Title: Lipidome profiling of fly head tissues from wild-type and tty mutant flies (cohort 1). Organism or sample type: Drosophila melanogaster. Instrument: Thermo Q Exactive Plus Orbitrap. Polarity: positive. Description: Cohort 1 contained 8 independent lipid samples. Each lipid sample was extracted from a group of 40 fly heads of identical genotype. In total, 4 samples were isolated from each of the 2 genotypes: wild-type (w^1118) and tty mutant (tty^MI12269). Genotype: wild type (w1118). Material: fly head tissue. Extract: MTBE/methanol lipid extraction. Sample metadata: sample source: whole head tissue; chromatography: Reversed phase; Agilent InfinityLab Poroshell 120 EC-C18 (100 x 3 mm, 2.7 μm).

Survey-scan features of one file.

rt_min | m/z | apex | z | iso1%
12.14 | 321.315 | 1.5e6 | 1 | 22
12.15 | 675.676 | 1.8e7 | 1 | 48
12.15 | 758.497 | 6.0e6 | - | -
12.15 | 312.290 | 3.6e6 | 1 | 20
12.15 | 881.515 | 2.4e6 | - | -
12.15 | 760.503 | 7.1e5 | 1 | 23
12.17 | 384.403 | 1.3e6 | 1 | 13
12.17 | 759.500 | 2.7e6 | - | -
12.17 | 697.658 | 1.3e6 | 1 | 48
12.17 | 840.538 | 5.4e5 | 1 | 47
12.18 | 338.342 | 1.3e8 | 1 | 25
12.18 | 859.533 | 8.4e6 | 1 | 48
12.18 | 677.683 | 2.1e6 | 1 | 20
12.18 | 523.300 | 2.0e6 | - | -
12.18 | 882.518 | 1.1e6 | 1 | 34
12.18 | 763.531 | 8.3e5 | 1 | 27
12.19 | 876.559 | 2.4e7 | 1 | 51
12.19 | 360.323 | 8.8e6 | 1 | 23
12.19 | 600.507 | 4.1e6 | - | -
12.19 | 369.384 | 1.1e6 | - | -
12.19 | 778.523 | 6.6e5 | - | -
12.22 | 599.503 | 9.8e6 | - | -
12.22 | 676.491 | 3.9e6 | - | -
12.22 | 826.544 | 3.0e6 | 1 | 47
12.22 | 809.517 | 2.1e6 | - | -
12.22 | 524.303 | 9.4e5 | 1 | 23
12.22 | 601.510 | 9.3e5 | - | -
12.24 | 810.521 | 9.4e5 | - | -
12.25 | 460.363 | 3.4e6 | 1 | 32
12.25 | 677.494 | 1.6e6 | - | -
12.26 | 787.521 | 1.0e6 | - | -
12.29 | 634.444 | 5.8e5 | - | -
12.30 | 784.512 | 4.2e7 | 1 | 47
12.30 | 512.467 | 3.0e6 | 1 | 32
12.30 | 806.494 | 1.9e6 | 1 | 50
12.30 | 771.517 | 6.3e5 | - | -
12.31 | 411.326 | 6.3e5 | 1 | 36
12.32 | 788.543 | 3.2e6 | 1 | 48
12.33 | 786.518 | 5.4e6 | - | -
12.33 | 549.488 | 4.2e6 | 1 | 39
12.33 | 738.528 | 3.1e6 | 1 | 42
12.33 | 734.497 | 1.7e6 | 1 | 41
12.33 | 804.538 | 1.6e6 | 1 | 43
12.33 | 721.501 | 9.5e5 | 1 | 37
12.35 | 404.373 | 8.9e5 | 1 | 28
12.37 | 702.507 | 6.4e6 | 1 | 43
12.38 | 852.560 | 1.7e7 | 1 | 49
12.38 | 837.540 | 1.1e6 | - | -
12.38 | 816.538 | 9.4e5 | - | -
12.39 | 443.352 | 1.0e6 | 1 | 34
12.40 | 857.515 | 1.7e6 | 1 | 47
12.41 | 835.533 | 8.4e6 | 1 | 47
12.41 | 631.481 | 3.8e6 | 1 | 32
12.41 | 577.510 | 1.1e6 | - | -
12.41 | 339.326 | 9.1e5 | - | -
12.41 | 369.336 | 9.0e5 | 1 | 32
12.42 | 520.436 | 9.0e5 | - | -
12.44 | 420.319 | 2.9e6 | - | -
12.46 | 762.492 | 9.4e5 | 1 | 47
12.47 | 878.575 | 2.5e7 | 1 | 53
12.47 | 760.512 | 1.3e7 | 1 | 44
12.47 | 575.503 | 1.2e7 | 1 | 43
12.47 | 419.315 | 1.0e7 | - | -
12.47 | 764.543 | 9.2e6 | 1 | 44
12.47 | 830.554 | 1.9e6 | 1 | 50
12.47 | 883.530 | 1.8e6 | 1 | 52
12.47 | 506.421 | 1.5e6 | 1 | 35
12.47 | 690.507 | 1.0e6 | 1 | 37
12.47 | 464.373 | 9.3e5 | 1 | 32
12.47 | 642.893 | 7.0e5 | 2 | 82
12.47 | 792.575 | 6.3e5 | 1 | 46
12.47 | 842.554 | 6.1e5 | - | -
12.47 | 660.460 | 5.8e5 | 1 | 52
12.48 | 601.519 | 1.2e7 | 1 | 44
12.48 | 861.549 | 9.2e6 | 1 | 52
12.48 | 769.499 | 6.5e5 | - | -
12.49 | 747.517 | 2.0e6 | 1 | 42
12.53 | 688.536 | 1.9e6 | 1 | 42
12.54 | 780.539 | 1.0e6 | 1 | 38
12.54 | 759.588 | 9.1e5 | - | -
12.55 | 570.547 | 7.3e5 | 1 | 40
12.55 | 679.510 | 3.5e6 | - | -
12.58 | 678.507 | 9.3e6 | - | -
12.58 | 353.341 | 1.9e6 | 1 | 25
12.58 | 522.597 | 1.7e6 | 1 | 43
12.58 | 680.513 | 8.2e5 | 1 | 22
12.58 | 828.560 | 7.2e5 | 1 | 53
12.59 | 728.522 | 1.1e7 | 1 | 42
12.59 | 790.559 | 4.2e6 | 1 | 44
12.59 | 778.538 | 3.7e6 | 1 | 49
12.59 | 788.507 | 1.4e6 | 1 | 48
12.59 | 773.533 | 8.4e5 | - | -
12.59 | 811.533 | 5.7e5 | - | -
12.61 | 786.528 | 3.8e7 | - | -
12.61 | 633.497 | 1.3e7 | 1 | 38
12.61 | 716.522 | 1.8e6 | 1 | 45
12.61 | 551.503 | 9.0e5 | - | -
12.61 | 809.513 | 7.8e5 | - | -
12.61 | 866.575 | 5.9e5 | 1 | 49
12.62 | 474.415 | 1.0e7 | 1 | 30
